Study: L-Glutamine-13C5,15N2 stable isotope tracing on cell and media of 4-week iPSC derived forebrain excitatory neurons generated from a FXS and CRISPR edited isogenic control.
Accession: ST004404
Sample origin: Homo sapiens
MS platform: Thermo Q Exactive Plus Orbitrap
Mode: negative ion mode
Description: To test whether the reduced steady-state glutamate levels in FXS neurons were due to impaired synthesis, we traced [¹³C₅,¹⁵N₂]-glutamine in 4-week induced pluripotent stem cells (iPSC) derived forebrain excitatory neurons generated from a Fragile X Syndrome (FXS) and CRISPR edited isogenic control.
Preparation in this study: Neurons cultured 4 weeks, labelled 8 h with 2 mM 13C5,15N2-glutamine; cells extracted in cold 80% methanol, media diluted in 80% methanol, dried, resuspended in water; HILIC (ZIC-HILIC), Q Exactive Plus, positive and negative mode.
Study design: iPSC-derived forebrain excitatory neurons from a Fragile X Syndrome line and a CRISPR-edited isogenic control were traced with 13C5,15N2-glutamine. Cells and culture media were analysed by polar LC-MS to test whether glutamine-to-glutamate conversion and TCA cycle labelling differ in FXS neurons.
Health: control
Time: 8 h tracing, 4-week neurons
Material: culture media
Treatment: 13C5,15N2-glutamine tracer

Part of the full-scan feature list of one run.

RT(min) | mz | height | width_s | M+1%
10.21 | 164.046 | 8.9e5 | 6 | -
10.21 | 111.019 | 8.9e5 | 7 | -
10.21 | 86.023 | 8.7e5 | 10 | -
10.21 | 99.019 | 8.5e5 | 14 | -
10.21 | 216.089 | 8.4e5 | 6 | -
10.21 | 135.055 | 8.1e5 | 6 | -
10.21 | 158.046 | 7.9e5 | 6 | -
10.33 | 168.980 | 2.3e7 | 17 | 4
10.43 | 136.051 | 9.4e5 | 6 | -
10.48 | 91.029 | 1.5e6 | 23 | -
10.50 | 107.035 | 4.6e6 | 36 | -
10.70 | 612.146 | 1.3e6 | 13 | 54
10.70 | 616.163 | 9.7e5 | 14 | -
10.70 | 111.008 | 7.9e5 | 9 | -
10.70 | 611.146 | 1.7e6 | 13 | -
10.70 | 617.161 | 8.2e5 | 13 | 44
10.77 | 132.056 | 2.0e6 | 15 | -
10.77 | 96.959 | 1.7e6 | 33 | -
10.77 | 91.029 | 1.3e6 | 15 | -
10.77 | 136.051 | 8.3e5 | 10 | -
10.87 | 94.979 | 3.4e6 | 70 | -
10.87 | 173.008 | 9.9e5 | 17 | -
10.89 | 195.033 | 2.6e6 | 29 | -
10.89 | 111.008 | 1.7e6 | 28 | -
10.92 | 192.022 | 4.3e6 | 36 | -
10.92 | 193.026 | 3.0e6 | 35 | -
10.94 | 191.019 | 1.6e7 | 36 | -
10.94 | 196.036 | 2.7e6 | 41 | -
10.94 | 194.029 | 2.7e6 | 39 | -
11.04 | 338.989 | 1.8e6 | 25 | 8
11.06 | 94.979 | 3.5e6 | 7 | -
11.16 | 94.979 | 3.6e6 | 6 | -
11.35 | 94.979 | 3.7e6 | 10 | -
11.45 | 78.958 | 8.8e5 | 12 | -
11.47 | 94.979 | 3.8e6 | 7 | -
11.47 | 83.024 | 1.0e6 | 9 | -
11.62 | 94.979 | 3.7e6 | 7 | -
12.01 | 94.979 | 4.1e6 | 9 | -
12.01 | 83.024 | 9.8e5 | 15 | -
12.01 | 145.051 | 8.4e5 | 13 | 7
12.08 | 172.957 | 9.9e5 | 45 | -
12.13 | 153.066 | 1.0e6 | 20 | -
12.20 | 96.968 | 1.3e6 | 116 | -
12.44 | 110.024 | 1.0e6 | 17 | 8
12.46 | 320.063 | 2.3e7 | 13 | 13
12.46 | 302.052 | 9.9e6 | 13 | 13
12.46 | 240.051 | 2.3e6 | 13 | 13
12.46 | 342.044 | 9.3e5 | 16 | 13
12.54 | 106.040 | 2.9e7 | 4 | -
12.54 | 114.055 | 1.5e6 | 245 | -
12.56 | 136.051 | 3.7e6 | 7 | -
12.56 | 82.028 | 2.8e6 | 13 | -
12.56 | 108.019 | 2.1e6 | 12 | -
12.56 | 81.044 | 1.9e6 | 22 | -
12.56 | 82.040 | 1.6e6 | 14 | -
12.56 | 94.003 | 1.5e6 | 6 | -
12.56 | 117.020 | 9.9e5 | 7 | -
12.56 | 140.046 | 8.2e5 | 13 | -
12.63 | 145.097 | 1.5e6 | 22 | 6
12.83 | 106.040 | 4.1e7 | 6 | 6
12.83 | 107.035 | 1.8e7 | 6 | 4
12.83 | 109.040 | 1.2e7 | 6 | 5
12.83 | 83.024 | 1.0e7 | 6 | 3
12.83 | 145.051 | 9.5e6 | 6 | 8
12.83 | 132.056 | 8.0e6 | 6 | 7
12.83 | 131.035 | 7.0e6 | 6 | 5
12.83 | 91.029 | 7.0e6 | 6 | 5
12.83 | 122.035 | 6.6e6 | 6 | 5
12.83 | 148.051 | 6.0e6 | 6 | 8
12.83 | 134.035 | 5.5e6 | 6 | 4
12.83 | 136.051 | 4.9e6 | 6 | 7
12.83 | 130.040 | 4.2e6 | 6 | 6
12.83 | 163.062 | 4.2e6 | 6 | 7
12.83 | 92.024 | 4.2e6 | 6 | 4
12.83 | 118.040 | 4.1e6 | 6 | 6
12.83 | 157.051 | 4.1e6 | 6 | 7
12.83 | 120.056 | 3.9e6 | 6 | -
12.83 | 105.045 | 3.9e6 | 6 | -
12.83 | 107.024 | 3.5e6 | 6 | -
12.83 | 133.051 | 3.5e6 | 6 | -
12.83 | 90.008 | 3.3e6 | 6 | -
12.83 | 159.067 | 3.2e6 | 6 | 9
12.83 | 121.051 | 3.2e6 | 7 | -
12.83 | 150.066 | 3.1e6 | 6 | 7
12.83 | 175.062 | 3.1e6 | 6 | 11
12.83 | 171.067 | 3.1e6 | 6 | 12
12.83 | 93.008 | 2.8e6 | 6 | -
12.83 | 124.051 | 2.8e6 | 6 | -
12.83 | 121.040 | 2.7e6 | 6 | 7
12.83 | 95.024 | 2.5e6 | 6 | -
12.83 | 123.055 | 2.5e6 | 7 | -
12.83 | 189.078 | 2.4e6 | 6 | 9
12.83 | 187.062 | 2.4e6 | 6 | 10
12.83 | 162.066 | 2.3e6 | 6 | 10
12.83 | 147.067 | 2.3e6 | 6 | 7
12.83 | 110.035 | 2.3e6 | 6 | -
12.83 | 160.051 | 2.2e6 | 6 | -
12.83 | 119.024 | 2.2e6 | 6 | -
12.83 | 98.023 | 2.2e6 | 22 | -
12.83 | 149.046 | 2.2e6 | 6 | -
